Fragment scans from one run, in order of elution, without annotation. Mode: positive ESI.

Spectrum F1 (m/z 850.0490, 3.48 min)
[175.937,5], [242.970,6], [245.951,5], [248.866,5], [319.935,5], [339.938,9], [364.081,5], [431.939,8], [461.888,8], [543.966,5], [563.952,6], [675.979,7], [681.442,5], [693.990,6], [751.970,5], [808.001,100], [808.999,16], [850.044,31]

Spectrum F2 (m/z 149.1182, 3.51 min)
[105.039,11], [117.093,100], [125.034,14], [131.052,9], [131.106,34], [147.045,16], [149.120,71]

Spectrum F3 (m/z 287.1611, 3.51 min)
[120.082,100], [121.085,11], [124.089,8], [126.057,5], [151.128,7], [162.113,15], [166.087,49], [167.092,7], [167.119,11], [176.110,13], [192.113,7], [194.132,11], [195.113,38], [237.137,18], [238.143,5], [254.161,66], [255.157,13], [278.152,4]

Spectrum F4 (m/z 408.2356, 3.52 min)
[134.060,17], [142.017,16], [192.876,17], [244.075,17], [260.079,16], [262.978,18], [292.087,16], [292.999,22], [308.956,17], [308.978,19], [315.033,16], [316.997,18], [322.039,16], [323.221,17], [335.016,23], [352.083,16], [403.183,18], [408.237,100]

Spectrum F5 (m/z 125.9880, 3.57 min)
[83.979,5], [84.961,100], [90.948,4], [91.022,8], [92.025,8], [97.992,5], [100.989,8], [102.973,13], [104.107,3], [109.066,5], [114.023,5], [116.969,4]

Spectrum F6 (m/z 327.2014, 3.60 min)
[84.084,14], [84.961,18], [89.059,61], [123.078,12], [133.086,82], [148.057,14], [158.983,12], [177.112,32], [209.037,15], [228.976,25], [234.044,17], [247.090,11], [255.002,15], [255.992,12], [283.989,14], [284.973,13], [309.180,14], [327.201,100]

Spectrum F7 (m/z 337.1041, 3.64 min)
[146.048,12], [149.099,12], [166.987,15], [187.986,14], [191.057,12], [193.004,13], [195.068,17], [206.044,12], [214.146,14], [225.091,12], [237.001,11], [237.110,12], [250.103,18], [255.122,13], [281.084,13], [292.973,14], [313.691,12], [337.103,100]

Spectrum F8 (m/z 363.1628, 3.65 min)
[97.066,9], [139.995,9], [166.046,9], [171.101,11], [176.000,10], [176.963,9], [184.028,9], [191.070,10], [192.077,16], [196.030,11], [197.065,13], [210.075,9], [233.071,9], [264.973,10], [306.157,9], [313.213,11], [318.877,9], [363.162,100]

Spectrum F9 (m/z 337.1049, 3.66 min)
[112.994,8], [137.064,8], [146.056,9], [161.898,7], [162.054,15], [167.070,8], [168.868,8], [171.099,16], [174.046,8], [186.990,10], [227.014,8], [227.933,7], [308.913,8], [310.881,7], [315.165,9], [323.124,12], [335.000,13], [337.104,100]

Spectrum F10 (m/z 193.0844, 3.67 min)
[84.962,11], [91.053,5], [100.994,5], [107.962,5], [118.066,9], [128.986,8], [135.052,7], [135.086,5], [138.091,5], [145.027,6], [146.997,10], [149.054,5], [151.026,5], [154.063,4], [158.089,5], [168.045,5], [169.974,5], [193.085,100]

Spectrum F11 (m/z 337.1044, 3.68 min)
[123.077,12], [136.933,12], [147.067,14], [157.071,14], [164.075,19], [170.079,13], [174.883,12], [186.994,15], [193.081,13], [247.013,15], [248.848,13], [265.078,12], [273.316,12], [283.013,19], [288.886,12], [289.076,14], [309.072,12], [337.103,100]

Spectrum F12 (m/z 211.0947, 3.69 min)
[84.960,12], [97.995,11], [117.091,9], [123.042,22], [124.041,9], [125.988,13], [126.964,9], [134.062,11], [140.990,13], [142.992,13], [144.001,19], [165.014,10], [165.072,9], [173.988,10], [183.019,13], [190.064,10], [201.080,10], [211.094,100]

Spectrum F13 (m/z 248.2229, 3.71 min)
[83.024,3], [106.087,100], [107.091,3], [108.091,3], [114.973,3], [125.138,4], [133.077,3], [144.086,3], [151.079,3], [159.052,3], [164.074,4], [165.010,4], [188.087,3], [206.096,3], [207.015,4], [208.174,3], [211.039,4], [248.223,68]

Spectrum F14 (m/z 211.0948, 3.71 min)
[97.027,12], [118.063,13], [119.090,11], [122.996,15], [123.039,26], [124.049,17], [125.989,12], [128.996,16], [130.965,13], [133.088,9], [136.935,11], [143.997,27], [168.061,14], [168.964,8], [182.083,13], [191.102,12], [191.969,8], [211.095,100]

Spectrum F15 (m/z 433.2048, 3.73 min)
[85.028,8], [115.091,13], [129.069,8], [132.083,10], [147.010,8], [171.030,9], [200.010,9], [228.884,9], [241.064,9], [270.968,9], [278.051,14], [282.021,9], [308.968,11], [322.019,15], [368.826,10], [377.028,10], [386.234,9], [433.206,100]

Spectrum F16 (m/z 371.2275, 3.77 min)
[89.062,38], [101.061,15], [133.090,100], [147.070,26], [161.061,17], [177.115,97], [179.107,15], [183.069,37], [196.096,15], [228.982,16], [233.127,16], [237.089,18], [242.163,20], [243.007,14], [283.177,26], [341.098,19], [349.005,16], [371.224,67]

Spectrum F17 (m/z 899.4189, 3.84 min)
[129.105,23], [145.099,9], [171.073,20], [175.120,21], [189.090,28], [204.037,11], [246.018,10], [319.155,11], [341.250,11], [388.006,10], [445.248,19], [496.748,9], [531.232,10], [574.298,10], [577.201,11], [672.862,11], [731.845,10], [899.417,100]

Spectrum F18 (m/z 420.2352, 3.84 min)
[86.098,100], [110.070,41], [171.114,30], [177.108,10], [193.117,12], [195.099,10], [237.138,19], [253.893,12], [261.145,10], [265.044,9], [276.995,11], [278.129,12], [285.122,9], [303.088,9], [354.691,11], [358.840,19], [381.187,10], [420.230,60]

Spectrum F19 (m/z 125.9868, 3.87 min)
[84.960,100], [85.068,12], [101.029,14], [107.091,30], [109.068,13], [110.033,19], [115.030,15], [116.928,16]

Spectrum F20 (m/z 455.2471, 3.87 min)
[81.038,16], [121.089,18], [125.062,38], [162.053,17], [211.984,21], [225.074,15], [242.042,16], [244.097,19], [269.139,15], [297.006,16], [305.166,16], [308.049,17], [309.836,16], [315.059,20], [340.854,17], [390.663,15], [393.296,27], [455.246,100]

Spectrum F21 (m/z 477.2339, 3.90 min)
[89.060,32], [136.080,19], [138.093,17], [182.062,18], [182.995,16], [191.090,16], [212.045,15], [246.890,17], [253.112,15], [300.179,15], [331.982,15], [337.100,18], [397.220,16], [411.202,16], [446.423,18], [457.050,15], [467.727,20], [477.234,100]

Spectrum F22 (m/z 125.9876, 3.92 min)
[81.035,5], [82.982,6], [84.960,100], [97.932,4], [101.018,9], [102.971,10], [102.989,10], [107.090,9], [110.978,13], [115.030,7], [115.938,7]

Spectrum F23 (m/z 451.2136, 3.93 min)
[110.974,3], [147.041,5], [159.036,4], [214.949,4], [233.090,4], [243.049,4], [253.078,4], [287.098,5], [288.959,4], [352.102,4], [383.812,5], [393.212,18], [394.200,4], [406.267,4], [427.990,4], [430.476,5], [445.247,4], [451.214,100]

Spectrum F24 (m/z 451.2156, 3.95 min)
[140.045,10], [172.900,10], [211.024,12], [241.128,9], [268.895,11], [277.041,10], [279.116,9], [286.796,10], [327.983,8], [354.900,9], [357.012,8], [360.024,9], [360.983,9], [393.207,9], [413.031,8], [430.071,9], [433.973,15], [451.214,100]

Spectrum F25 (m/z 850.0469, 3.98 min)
[129.107,8], [185.956,6], [235.984,6], [245.936,16], [523.953,8], [563.964,7], [567.578,8], [583.970,6], [615.145,7], [652.483,7], [675.981,11], [716.611,9], [769.391,7], [802.407,12], [808.000,100], [809.010,39], [810.008,8], [850.045,20]

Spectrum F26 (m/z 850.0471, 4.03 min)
[161.029,7], [172.000,9], [173.991,9], [175.990,11], [245.932,16], [250.920,7], [257.137,7], [299.926,10], [319.928,7], [413.417,8], [531.092,7], [655.968,11], [675.981,19], [734.538,8], [807.996,100], [809.006,22], [827.940,8], [850.045,24]

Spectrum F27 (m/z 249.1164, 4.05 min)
[146.999,8], [151.099,6], [161.064,7], [170.087,7], [176.008,6], [177.008,4], [180.917,6], [183.079,6], [184.988,4], [191.070,13], [200.101,6], [207.050,8], [221.044,7], [227.118,8], [230.100,4], [231.080,6], [231.129,4], [249.116,100]

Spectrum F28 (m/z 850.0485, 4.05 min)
[83.024,5], [164.962,6], [167.086,7], [173.996,7], [175.989,8], [236.959,10], [246.922,7], [295.151,6], [297.923,8], [366.808,5], [499.547,5], [613.185,7], [635.169,6], [675.977,9], [752.292,8], [808.001,100], [809.014,15], [850.042,20]

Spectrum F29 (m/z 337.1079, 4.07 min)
[98.974,9], [112.087,9], [128.987,13], [155.069,8], [164.074,12], [166.051,8], [183.032,8], [201.095,8], [213.092,9], [236.996,8], [277.108,8], [278.156,8], [282.091,20], [284.093,9], [302.174,9], [310.890,9], [311.147,11], [337.106,100]

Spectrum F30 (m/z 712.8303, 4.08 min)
[84.081,15], [120.078,13], [129.106,16], [159.080,13], [175.107,24], [185.094,13], [203.096,17], [226.119,12], [227.064,13], [289.157,31], [505.223,16], [602.216,12], [654.298,14], [662.824,14], [696.261,13], [703.836,13], [704.332,17], [712.830,100]

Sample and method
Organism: Mus musculus
Instrument: maXis 4G
Preparation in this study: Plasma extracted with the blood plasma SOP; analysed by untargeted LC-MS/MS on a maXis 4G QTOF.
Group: specific-pathogen-free mouse
Title: Nobel twin study blood plasma
